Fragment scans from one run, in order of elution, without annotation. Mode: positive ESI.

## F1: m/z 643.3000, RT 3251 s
m/e, Relative intensity
626.3543, 999
625.7350, 295
624.7452, 63
342.0739, 158
341.0604, 36
340.0828, 88
269.3383, 144
268.3060, 153
267.2456, 466
249.2717, 21

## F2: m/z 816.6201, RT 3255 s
m/e, Relative intensity
798.8770, 98
759.4674, 28
758.6224, 423
740.7297, 20
718.8268, 35
633.2023, 35
632.3174, 75
631.6753, 999
630.7987, 155
629.6739, 74

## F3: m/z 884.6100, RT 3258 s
m/e, Relative intensity
867.7914, 708
866.7433, 999
864.3607, 157
839.7539, 186
826.8461, 253
825.7059, 166
825.0707, 434
824.4260, 469
808.6001, 147
799.5907, 169
798.6348, 146
797.6942, 154
786.6951, 153
780.0002, 142
771.5032, 131
766.6376, 175
699.7996, 334
690.6910, 995
630.3875, 175
629.5978, 204
624.6738, 141
615.7325, 221
602.3900, 233
502.5443, 156
478.4487, 156
364.7319, 128
282.9493, 159
227.1572, 140

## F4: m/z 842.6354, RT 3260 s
m/e, Relative intensity
824.7253, 89
798.9592, 21
784.7394, 212
783.7246, 44
782.7117, 43
658.7368, 41
657.6848, 999
656.6923, 194
655.7421, 101
645.7360, 43
629.6614, 40
530.9805, 39
184.9095, 24
184.1110, 87

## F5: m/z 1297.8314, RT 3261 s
m/e, Relative intensity
1280.1776, 140
1209.2544, 156
1197.4010, 63
1054.9091, 81
1007.0021, 999
984.7858, 70
941.6071, 106
844.7471, 51
808.6509, 177
758.6752, 619
680.7922, 117
664.6290, 72
527.4495, 98
504.3133, 98

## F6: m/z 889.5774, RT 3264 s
m/e, Relative intensity
829.0827, 28
629.5520, 37
607.5571, 205
606.5460, 56
605.5442, 36
385.0578, 29
358.3532, 26
285.0227, 185
284.0218, 321
283.0183, 999
265.0107, 34
260.8545, 26
184.0728, 773
101.0369, 27
95.0850, 31

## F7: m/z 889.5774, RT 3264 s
m/e, Relative intensity
871.6558, 23
759.4681, 27
758.6053, 999
629.6009, 252
627.6541, 26
607.7184, 79
606.6828, 27
605.5524, 29
547.7181, 28
285.0040, 26
284.0348, 71
282.9943, 170

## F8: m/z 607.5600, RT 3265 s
m/e, Relative intensity
589.6930, 54
551.4628, 93
550.5763, 46
533.6687, 157
532.6642, 150
323.3218, 87
322.3727, 177
321.3151, 133
269.1976, 70
268.2547, 280
267.2724, 547
266.2655, 999
265.2636, 716
249.3068, 111
248.2441, 180
247.2413, 169
165.1520, 55
151.0535, 65
150.0855, 45
149.1272, 76
137.1795, 56
136.1403, 37
135.1335, 107

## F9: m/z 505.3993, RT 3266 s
m/e, Relative intensity
497.3628, 181
488.4475, 184
487.5416, 999
470.5634, 38
459.5334, 56
451.7273, 33
449.4893, 127
447.4710, 105
446.4190, 56
445.4583, 119
443.3875, 45
433.5015, 91
417.2571, 72
415.2671, 60
389.4078, 51
365.3017, 63
359.4174, 82
347.3577, 31
319.3939, 54
311.3806, 60
296.8616, 38
287.2168, 37
283.1092, 146
281.0721, 91
263.2630, 36
253.2635, 39
249.2570, 45
191.2395, 34

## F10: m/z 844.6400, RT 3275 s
m/e, Relative intensity
827.7349, 51
826.6606, 313
808.9781, 30
790.8118, 41
786.7687, 227
785.7000, 136
784.6013, 248
773.6801, 38
769.6696, 41
759.6262, 318
758.2195, 79
682.6741, 112
659.6951, 999
658.7716, 54
657.7790, 73
603.6747, 54
602.4044, 83
588.3633, 57
576.3505, 56
574.5603, 32
562.3707, 155
504.5179, 89
502.5291, 39
482.4567, 30
478.4557, 64
464.5394, 46
415.8876, 37
184.1187, 71

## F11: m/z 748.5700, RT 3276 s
m/e, Relative intensity
730.6863, 30
624.5667, 140
623.6051, 30
390.3079, 61
186.0402, 87
184.9842, 246
184.0154, 999

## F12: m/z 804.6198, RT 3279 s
m/e, Relative intensity
787.7097, 69
786.7297, 83
761.4414, 58
746.7338, 101
745.6681, 999
744.6986, 52
664.4027, 61
663.1385, 148
621.5809, 209
619.6357, 388
618.7578, 46
617.5393, 37
605.6870, 80
504.4869, 36
503.6612, 45
502.4360, 29
397.3797, 59
184.0592, 446

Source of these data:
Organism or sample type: Homo sapiens
Instrument: LTQ Orbitrap Velos
Method: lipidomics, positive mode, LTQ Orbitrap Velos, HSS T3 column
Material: primary human airway epithelial cells
Treatment: mock infection
Time: 36 h
Extract: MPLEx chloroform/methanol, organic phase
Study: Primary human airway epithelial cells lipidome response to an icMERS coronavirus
